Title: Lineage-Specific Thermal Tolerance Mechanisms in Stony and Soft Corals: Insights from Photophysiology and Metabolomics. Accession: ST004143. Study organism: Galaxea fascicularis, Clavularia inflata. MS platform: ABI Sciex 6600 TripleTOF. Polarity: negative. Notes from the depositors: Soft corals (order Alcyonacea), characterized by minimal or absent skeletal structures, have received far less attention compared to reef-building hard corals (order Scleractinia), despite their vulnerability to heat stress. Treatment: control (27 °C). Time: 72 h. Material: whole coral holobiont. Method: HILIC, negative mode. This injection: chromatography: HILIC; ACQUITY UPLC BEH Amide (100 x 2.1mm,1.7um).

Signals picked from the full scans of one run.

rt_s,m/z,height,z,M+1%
365,624.9776,1.7e3,-,-
365,241.0166,1.6e3,-,-
365,334.8947,2.4e4,-,-
365,416.8959,2.1e4,-,-
365,482.8681,1.9e4,-,-
365,440.8579,1.8e4,-,-
365,612.7920,1.7e4,-,-
365,506.8291,1.5e4,-,-
365,824.7203,1.2e4,-,-
365,546.8220,7.4e3,-,-
365,718.7577,7.2e3,-,-
365,930.6842,6.4e3,-,-
365,652.7857,5.9e3,-,-
365,840.7501,5.7e3,-,-
365,882.7655,5.0e3,-,-
365,694.7963,4.7e3,-,-
365,1012.6927,3.9e3,-,-
365,347.8849,3.7e3,-,-
365,734.7876,3.7e3,-,-
365,371.0407,3.6e3,-,-
365,758.7469,3.1e3,-,-
365,946.7170,2.4e3,-,-
365,559.0087,1.8e3,-,-
365,566.9404,1.7e3,-,-
365,1158.6415,1.7e3,-,-
366,273.0072,7.0e3,-,-
366,289.0380,4.7e3,-,-
366,272.9201,4.4e3,-,-
366,355.0091,4.1e3,-,-
366,437.0113,3.3e3,-,-
366,100.9852,3.1e3,-,-
366,460.9728,2.6e3,-,-
366,162.9593,2.3e3,-,-
366,436.9214,2.3e3,-,-
366,418.9617,2.3e3,-,-
366,354.9203,2.3e3,-,-
366,484.9347,2.1e3,-,-
366,306.9890,2.0e3,-,-
366,484.8419,1.9e3,-,-
366,356.9024,1.8e3,-,-
